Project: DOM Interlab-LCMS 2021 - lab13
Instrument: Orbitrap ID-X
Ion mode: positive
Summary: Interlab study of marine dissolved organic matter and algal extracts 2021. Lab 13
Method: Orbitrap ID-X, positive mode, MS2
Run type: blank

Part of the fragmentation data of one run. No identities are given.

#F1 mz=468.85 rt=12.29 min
msms = [(89.15, 672), (130.22, 67), (133.22, 513), (173.54, 84), (173.55, 112), (177.29, 204), (188.80, 41), (195.32, 46), (239.39, 222), (283.46, 999), (284.46, 125), (321.49, 49), (451.81, 48)]

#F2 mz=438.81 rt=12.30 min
msms = [(89.15, 496), (133.22, 415), (151.25, 45), (173.54, 119), (177.29, 63), (221.30, 48), (227.43, 41), (239.39, 999), (240.39, 83), (421.77, 71)]

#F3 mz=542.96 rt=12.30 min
msms = [(73.26, 61), (89.15, 973), (97.64, 64), (130.22, 71), (133.22, 999), (134.22, 82), (173.54, 619), (177.29, 271), (195.35, 55), (203.51, 58), (327.53, 292), (328.53, 73), (329.18, 62), (371.60, 875), (372.60, 186), (428.16, 64), (525.92, 73), (542.96, 168)]

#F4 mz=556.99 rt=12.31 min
msms = [(89.15, 959), (90.15, 67), (93.93, 60), (112.04, 61), (130.22, 112), (133.22, 999), (169.13, 53), (173.33, 109), (173.54, 314), (173.55, 145), (177.29, 302), (199.93, 60), (221.36, 87), (227.17, 67), (227.43, 120), (239.39, 63), (279.37, 307), (283.46, 59), (286.86, 60), (327.53, 136), (361.28, 59), (371.60, 863), (372.60, 218), (385.43, 52), (447.71, 64), (531.92, 54), (539.95, 123), (556.99, 250)]

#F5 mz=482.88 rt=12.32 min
msms = [(89.15, 680), (133.22, 531), (173.54, 56), (173.55, 65), (177.29, 130), (195.32, 42), (283.46, 999), (284.46, 105), (465.84, 66), (482.88, 57)]

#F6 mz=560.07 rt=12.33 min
msms = [(79.13, 48), (89.97, 46), (173.53, 47), (173.54, 156), (173.55, 89), (183.07, 54), (267.85, 45), (277.69, 46), (377.90, 46), (406.19, 59), (560.07, 999)]

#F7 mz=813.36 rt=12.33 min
msms = [(239.47, 79), (313.58, 999), (314.59, 310), (465.71, 44), (539.82, 144), (540.83, 91), (552.05, 371), (553.05, 308)]

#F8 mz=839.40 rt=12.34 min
msms = [(95.18, 69), (109.21, 53), (173.54, 131), (191.19, 50), (239.47, 68), (265.52, 77), (313.58, 999), (314.59, 360), (329.35, 70), (339.63, 769), (340.63, 272), (465.71, 50), (539.82, 182), (540.83, 96), (565.87, 71), (566.87, 65), (578.09, 575), (579.10, 581), (583.83, 418)]

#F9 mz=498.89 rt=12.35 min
msms = [(87.13, 60), (89.15, 999), (91.07, 42), (130.78, 41), (133.22, 731), (134.22, 53), (159.12, 40), (173.54, 204), (173.56, 53), (177.29, 208), (239.39, 58), (272.47, 43), (283.46, 258), (327.53, 871), (328.53, 115), (481.85, 108), (482.86, 47), (498.89, 108)]

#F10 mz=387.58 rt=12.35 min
msms = [(71.12, 51), (83.13, 61), (91.07, 47), (173.54, 211), (173.55, 97), (175.19, 347), (203.37, 43), (249.47, 41), (275.34, 75), (331.46, 999), (332.46, 139), (387.55, 53), (387.58, 286), (387.77, 60)]

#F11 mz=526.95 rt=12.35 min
msms = [(80.49, 44), (87.13, 70), (89.15, 755), (124.02, 49), (130.22, 55), (133.22, 732), (134.22, 50), (137.79, 47), (145.44, 42), (154.91, 43), (173.53, 52), (173.54, 231), (177.29, 135), (231.39, 42), (239.39, 67), (327.53, 999), (328.53, 129), (449.59, 44), (526.95, 153)]

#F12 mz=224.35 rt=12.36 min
msms = [(57.00, 97), (58.12, 59), (60.14, 48), (73.01, 102), (79.13, 114), (91.14, 53), (93.16, 337), (114.08, 999), (121.18, 141), (132.11, 348), (139.13, 50), (142.10, 351), (155.14, 854), (156.13, 90), (160.13, 318), (165.22, 208), (173.54, 129), (178.13, 43), (179.17, 135), (183.17, 644), (201.17, 109), (224.35, 500)]

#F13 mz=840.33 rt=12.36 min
msms = [(95.18, 98), (109.21, 55), (173.54, 214), (173.55, 93), (191.19, 64), (239.47, 84), (240.48, 65), (265.52, 54), (266.52, 69), (313.58, 999), (314.59, 691), (315.59, 102), (329.35, 62), (339.63, 713), (340.63, 487), (465.71, 71), (466.72, 60), (539.82, 130), (540.83, 138), (541.83, 45), (565.86, 54), (566.87, 69), (578.09, 319), (579.10, 764), (580.10, 270), (583.83, 411), (584.83, 187), (840.33, 695)]

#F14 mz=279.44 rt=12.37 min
msms = [(57.13, 106), (149.17, 563), (201.25, 118), (219.27, 355), (220.28, 26), (279.37, 999), (279.51, 23)]

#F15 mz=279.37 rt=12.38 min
msms = [(57.13, 56), (149.17, 352), (173.54, 63), (201.25, 22), (219.27, 453), (279.37, 999)]

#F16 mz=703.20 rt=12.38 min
msms = [(89.15, 227), (133.22, 163), (173.54, 63), (177.29, 56), (227.43, 999), (228.43, 148), (503.81, 90), (687.16, 41), (703.20, 71)]

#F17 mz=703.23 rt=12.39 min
msms = [(89.15, 227), (133.22, 172), (173.54, 106), (173.55, 79), (177.29, 50), (227.43, 999), (228.43, 106), (503.81, 71), (686.16, 56), (703.20, 90)]

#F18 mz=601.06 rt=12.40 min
msms = [(77.82, 46), (87.13, 62), (89.15, 999), (90.15, 61), (120.77, 45), (133.22, 820), (169.22, 42), (173.53, 43), (173.54, 274), (173.55, 50), (175.46, 42), (177.29, 237), (188.25, 42), (215.34, 50), (243.10, 47), (248.15, 45), (306.26, 45), (312.86, 45), (332.93, 56), (371.60, 93), (415.67, 734), (416.67, 144), (438.35, 45), (497.23, 44), (560.07, 141), (572.39, 50), (584.02, 103), (601.07, 340)]

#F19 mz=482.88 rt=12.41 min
msms = [(89.15, 648), (130.22, 73), (133.22, 473), (173.54, 207), (177.29, 177), (283.46, 999), (284.46, 134), (465.84, 71), (482.88, 73), (482.93, 48)]

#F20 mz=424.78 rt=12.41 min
msms = [(89.15, 543), (133.22, 474), (151.25, 52), (173.54, 122), (177.29, 72), (195.32, 223), (239.39, 999), (240.39, 97), (383.59, 88), (384.59, 43), (407.74, 150)]

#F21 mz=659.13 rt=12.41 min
msms = [(89.15, 171), (133.22, 162), (173.54, 53), (177.29, 46), (227.43, 999), (228.43, 147), (459.74, 68), (642.08, 84), (659.13, 68)]

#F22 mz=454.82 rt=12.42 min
msms = [(89.15, 768), (92.53, 47), (98.96, 43), (133.22, 657), (134.43, 45), (136.29, 49), (144.92, 42), (158.19, 48), (160.44, 48), (173.54, 193), (173.59, 49), (177.29, 185), (195.32, 90), (220.11, 47), (239.39, 356), (240.39, 55), (282.63, 57), (283.46, 999), (284.46, 128), (345.58, 48), (361.21, 48), (390.72, 62), (391.73, 47), (437.78, 188), (454.78, 180), (454.82, 94)]

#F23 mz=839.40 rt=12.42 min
msms = [(95.18, 90), (97.20, 40), (109.21, 52), (173.54, 188), (239.47, 44), (265.52, 83), (313.58, 999), (314.59, 340), (339.63, 743), (340.63, 287), (465.71, 45), (539.82, 162), (540.83, 84), (565.87, 81), (566.87, 88), (578.09, 582), (579.10, 643), (583.83, 332)]

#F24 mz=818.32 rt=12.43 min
msms = [(173.53, 87), (173.55, 206), (353.62, 159), (579.86, 137), (580.86, 68), (592.08, 999), (593.09, 776), (818.32, 424)]

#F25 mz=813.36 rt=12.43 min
msms = [(95.18, 46), (239.47, 74), (313.58, 999), (314.59, 307), (465.71, 45), (539.82, 140), (540.83, 79), (552.05, 382), (553.06, 328)]

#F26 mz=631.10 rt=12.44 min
msms = [(85.19, 176), (87.13, 65), (89.15, 999), (91.03, 42), (103.67, 43), (117.21, 107), (133.22, 728), (136.01, 45), (144.90, 43), (148.09, 44), (173.53, 48), (173.54, 335), (173.56, 56), (177.29, 269), (186.27, 48), (221.36, 69), (231.21, 48), (243.47, 142), (287.54, 88), (459.74, 68), (503.61, 46), (503.65, 50), (614.06, 411), (615.07, 173), (631.10, 729)]

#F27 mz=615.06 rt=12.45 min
msms = [(89.15, 137), (133.22, 113), (227.43, 999), (228.43, 127), (415.67, 60), (598.01, 74), (615.06, 78)]

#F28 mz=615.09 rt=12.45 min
msms = [(89.15, 167), (133.22, 138), (177.29, 50), (227.43, 999), (228.43, 141), (415.67, 80), (598.01, 62), (615.06, 67)]

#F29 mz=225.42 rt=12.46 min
msms = [(61.10, 49), (83.17, 42), (94.17, 41), (99.06, 112), (100.07, 224), (100.21, 85), (114.08, 158), (116.08, 46), (117.09, 303), (118.10, 999), (140.13, 239), (141.14, 420), (142.10, 41), (144.10, 274), (162.13, 482), (173.54, 50), (185.17, 224), (225.35, 89), (225.42, 276)]

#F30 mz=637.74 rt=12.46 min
msms = [(101.02, 18), (111.35, 18), (130.84, 18), (167.86, 16), (173.54, 114), (173.55, 30), (197.20, 21), (216.26, 16), (447.98, 19), (513.61, 17), (561.23, 17), (637.74, 999), (637.80, 39)]
